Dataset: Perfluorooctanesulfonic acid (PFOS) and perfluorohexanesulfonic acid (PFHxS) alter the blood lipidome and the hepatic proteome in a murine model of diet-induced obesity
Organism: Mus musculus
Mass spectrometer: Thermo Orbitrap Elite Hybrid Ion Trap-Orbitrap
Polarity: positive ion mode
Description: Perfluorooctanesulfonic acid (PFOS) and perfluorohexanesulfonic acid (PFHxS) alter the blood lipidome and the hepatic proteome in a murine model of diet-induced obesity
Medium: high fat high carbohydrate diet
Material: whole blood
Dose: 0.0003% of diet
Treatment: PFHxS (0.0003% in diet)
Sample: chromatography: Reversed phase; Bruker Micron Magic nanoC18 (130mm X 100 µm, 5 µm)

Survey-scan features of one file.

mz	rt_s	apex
838.838	10	4.8e4
974.812	10	3.2e4
467.102	21	7.2e4
393.298	21	2.4e4
389.178	25	5.1e4
379.194	25	4.0e4
390.961	25	3.5e4
363.162	25	3.2e4
616.176	34	1.8e5
352.267	34	5.2e4
361.267	34	3.1e4
431.048	47	2.6e4
489.071	55	4.4e6
565.069	55	2.0e6
353.070	55	1.8e6
491.052	55	1.0e6
457.099	55	1.0e6
399.057	55	6.3e5
413.073	58	4.5e6
521.257	58	7.1e5
399.005	58	5.1e5
419.030	58	4.7e5
381.101	58	4.5e5
393.210	58	3.6e5
357.013	58	2.8e5
536.166	61	2.5e8
503.108	61	9.3e7
519.139	61	6.0e7
541.120	61	4.3e7
376.259	61	3.8e7
415.037	61	3.7e7
398.241	61	1.8e7
855.205	61	1.6e7
540.158	61	4.6e6
691.137	61	2.2e6
507.101	61	2.1e6
431.068	61	1.5e6
546.353	61	1.2e6
545.113	61	1.0e6
523.133	61	1.0e6
565.283	61	1.0e6
549.022	61	8.8e5
637.108	61	8.8e5
747.609	61	7.4e5
609.309	61	7.0e5
617.118	61	6.8e5
653.335	61	6.3e5
401.984	61	5.3e5
547.094	61	5.1e5
481.262	61	5.0e5
473.076	61	4.9e5
531.118	61	4.8e5
437.236	61	4.7e5
445.084	61	4.6e5
549.074	61	4.4e5
616.176	61	4.3e5
358.992	61	4.2e5
605.136	61	3.9e5
433.047	61	3.7e5
621.113	61	3.6e5
677.176	61	3.6e5
359.063	61	3.5e5
607.115	61	3.4e5
543.099	61	3.3e5
787.125	61	3.1e5
527.159	61	3.0e5
640.087	61	3.0e5
483.134	61	2.9e5
471.097	61	2.9e5
543.300	61	2.8e5
397.220	61	2.6e5
623.093	61	2.4e5
813.620	61	2.3e5
433.204	61	2.0e5
481.154	61	1.9e5
815.213	65	4.6e6
524.371	65	3.1e6
782.569	65	3.0e6
839.174	65	2.5e6
610.184	65	1.9e6
393.286	65	1.6e6
427.089	65	9.7e5
931.203	65	9.4e5
525.288	65	4.6e5
569.314	65	4.3e5
697.361	65	4.2e5
695.132	65	3.9e5
785.146	65	3.7e5
679.155	65	3.6e5
1302.317	65	3.5e5
916.172	65	3.4e5
402.981	65	3.2e5
869.221	65	3.2e5
613.340	65	3.0e5
563.089	67	1.2e6
787.603	67	5.6e5
770.150	67	4.7e5
477.230	67	4.5e5
758.222	67	4.5e5
753.613	67	4.3e5
603.157	67	2.7e5
619.134	67	2.5e5
736.432	67	2.3e5
475.040	67	2.1e5
741.387	67	2.0e5
871.219	67	2.0e5
766.156	70	8.0e6
400.985	70	1.8e6
578.126	70	1.0e6
1259.325	70	5.6e5
639.088	70	5.3e5
710.148	70	4.6e5
455.120	70	4.0e5
431.092	70	4.0e5
433.082	70	3.3e5
859.183	70	2.7e5
697.111	70	1.9e5
351.091	74	9.6e6
783.572	74	1.4e6
352.090	74	1.3e6
564.074	74	7.3e5
1261.324	74	6.4e5
693.153	74	4.1e5
915.171	74	3.6e5
968.246	74	3.3e5
1092.277	74	3.1e5
875.179	74	2.8e5
786.146	74	2.3e5
783.166	77	4.1e6
487.092	77	3.6e6
409.175	77	1.8e6
800.182	77	5.4e5
476.002	77	4.6e5
713.107	77	3.9e5
873.200	77	3.7e5
681.134	77	2.7e5
613.181	77	2.0e5
1041.266	81	2.3e6
387.193	81	2.0e6
686.182	81	1.9e6
778.211	81	1.4e6
623.041	81	4.2e5
1117.283	84	4.3e5
411.094	91	9.6e7
389.112	91	2.7e6
418.995	91	8.8e5
415.088	91	7.3e5
1260.326	91	6.8e5
1022.238	91	4.6e5
669.156	91	3.1e5
948.219	91	2.6e5
1037.269	95	8.7e6
1111.287	95	6.3e6
889.232	95	2.7e6
577.126	95	2.4e6
1185.306	95	2.2e6
741.195	95	1.4e6
786.600	95	1.1e6
579.105	95	1.0e6
667.176	95	9.3e5
611.184	95	8.6e5
709.148	95	7.9e5
799.182	95	7.7e5
637.093	95	7.3e5
725.163	95	4.7e5
893.228	95	4.6e5
1021.237	95	4.5e5
755.154	95	3.0e5
1084.258	95	2.6e5
561.111	98	7.0e6
963.251	98	3.3e6
521.118	98	1.6e6
651.145	98	9.6e5
788.617	98	5.8e5
812.616	98	4.1e5
1263.322	98	3.2e5
774.600	98	3.0e5
520.333	98	2.3e5
1042.265	100	1.2e6
579.122	100	6.6e5
711.127	100	5.9e5
704.578	100	3.2e5
797.182	100	3.1e5
810.600	100	3.0e5
1136.248	100	2.7e5
633.150	104	1.3e7
765.156	104	1.3e7
1077.261	104	9.5e6
767.153	104	5.9e6
1151.280	104	5.5e6
1003.243	104	4.4e6
891.230	104	1.7e6
563.074	104	1.6e6
593.157	104	1.5e6
653.124	104	7.8e5
1190.303	104	5.5e5
529.139	104	4.9e5
934.200	104	3.8e5
1299.318	104	3.8e5
744.192	104	3.1e5
792.227	104	3.0e5
734.695	104	2.9e5
820.168	104	2.9e5
947.218	104	2.9e5
581.102	104	2.3e5
758.569	107	4.5e6
913.193	107	4.3e6
929.224	107	4.2e6
982.256	107	3.5e6
1056.274	107	2.6e6
760.586	107	2.1e6
1225.299	107	1.8e6
746.605	107	1.4e6
987.212	107	9.3e5
838.196	107	8.4e5
784.586	107	8.1e5
926.248	107	7.8e5
1061.230	107	6.7e5
1005.219	107	6.6e5
604.353	107	6.5e5
1160.340	107	6.4e5
1054.295	107	6.2e5
692.406	107	5.0e5
806.569	107	4.6e5
639.072	107	4.2e5
734.569	107	4.1e5
910.217	107	4.0e5
753.174	107	3.3e5
759.222	107	3.1e5
1235.359	107	2.8e5
534.970	107	2.5e5
1072.306	110	3.1e7
1146.325	110	2.0e7
908.238	110	1.7e7
850.250	110	1.5e7
998.288	110	1.3e7
924.269	110	1.1e7
834.219	110	5.3e6
707.168	110	5.1e6
781.187	110	4.1e6
783.185	110	1.9e6
1294.362	110	1.2e6
864.266	110	7.9e5
808.584	110	7.6e5
980.277	110	7.2e5
730.218	110	7.2e5
703.574	110	7.0e5
804.551	110	5.4e5
1205.312	110	5.1e5
938.285	110	4.8e5
1230.297	110	4.7e5
732.696	110	4.4e5
790.247	110	4.3e5
693.708	110	4.1e5
691.173	110	3.9e5
768.587	110	3.6e5
1204.311	110	3.5e5
612.163	110	3.4e5
721.593	110	2.7e5
922.253	110	2.6e5
760.201	113	4.8e7
628.195	113	1.0e7
776.232	113	8.2e6
702.213	113	7.7e6
1220.343	113	6.7e6
501.107	113	1.3e6
780.551	113	1.2e6
1131.293	113	1.2e6
1086.321	113	1.1e6
1130.292	113	9.4e5
774.216	113	8.7e5
922.290	113	5.8e5
774.252	113	5.6e5
643.210	113	5.5e5
668.176	113	5.5e5
611.169	113	5.0e5
727.142	113	5.0e5
647.165	113	4.8e5
1012.303	113	4.5e5
638.093	113	4.1e5
781.227	113	3.9e5
982.277	113	3.8e5
357.049	113	3.8e5
736.173	113	3.7e5
564.359	113	3.7e5
703.232	113	3.5e5
687.218	113	3.4e5
539.146	113	3.1e5
402.964	113	3.0e5
934.221	113	2.9e5
1370.382	113	2.8e5
425.109	115	7.9e6
475.003	115	1.5e6
705.190	115	9.3e5
470.088	115	3.5e5
433.082	115	3.3e5
485.113	118	2.2e8
355.070	118	6.6e7
445.120	118	5.0e7
429.089	118	3.4e7
463.131	118	1.5e7
373.098	118	1.2e7
359.028	118	4.0e6
480.158	118	3.9e6
489.105	118	3.1e6
700.234	118	2.7e6
906.259	118	2.1e6
374.097	118	1.4e6
358.066	118	1.4e6
393.286	118	1.1e6
449.113	118	6.6e5
375.095	118	6.0e5
455.120	118	3.9e5
809.587	118	3.6e5
477.000	118	3.6e5
785.183	118	3.4e5
570.188	118	3.2e5
547.356	118	3.1e5
725.556	118	3.0e5
940.282	118	2.9e5
516.301	118	2.8e5
694.708	118	2.7e5
534.255	118	2.7e5
791.248	118	2.5e5
832.240	122	1.6e7
778.229	122	3.5e6
489.055	122	3.3e6
857.184	122	1.1e6
837.195	122	1.1e6
742.195	122	9.5e5
1132.294	122	9.2e5
447.099	122	9.0e5
1002.263	122	7.6e5
852.229	122	7.5e5
981.277	122	6.2e5
686.218	122	6.0e5
720.590	122	5.5e5
775.216	122	5.5e5
471.060	122	5.0e5
560.327	122	4.9e5
477.147	122	4.8e5
565.054	122	4.5e5
630.175	122	3.5e5
644.206	122	3.3e5
736.432	122	3.3e5
520.333	122	3.0e5
713.091	122	3.0e5
711.111	122	2.7e5
867.263	122	2.7e5
635.129	125	5.5e6
782.187	125	2.6e6
595.137	125	1.4e6
505.087	125	1.2e6
1000.267	125	8.4e5
613.147	125	5.9e5
648.380	125	5.4e5
1008.217	125	3.9e5
502.107	125	3.6e5
491.035	125	3.1e5
559.131	129	2.7e7
499.128	129	7.8e6
554.176	129	6.6e6
568.191	129	1.5e6
573.147	129	1.3e6
537.150	129	1.2e6
494.173	129	1.1e6
642.210	129	1.1e6
848.271	129	6.7e5
465.584	129	6.4e5
716.229	129	6.1e5
603.157	129	3.7e5
453.141	129	3.1e5
547.118	132	2.8e6
584.127	132	2.7e6
621.136	132	1.8e6
575.126	132	1.6e6
501.078	132	1.0e6
510.108	132	9.3e5
391.064	132	8.9e5
511.107	132	8.0e5
658.646	132	6.0e5
465.083	132	5.9e5
473.099	132	5.5e5
437.088	132	4.8e5
436.590	132	4.8e5
427.084	132	3.2e5
535.134	132	3.2e5
608.384	132	2.2e5
575.096	134	6.6e5
545.079	134	5.8e5
427.059	138	3.4e5
478.330	138	2.4e5
365.106	141	1.2e5
359.063	141	1.0e5
395.063	145	3.6e5
410.179	145	1.3e5
378.266	145	6.7e4
439.089	145	6.2e4
393.297	171	8.6e4
393.083	171	2.5e4
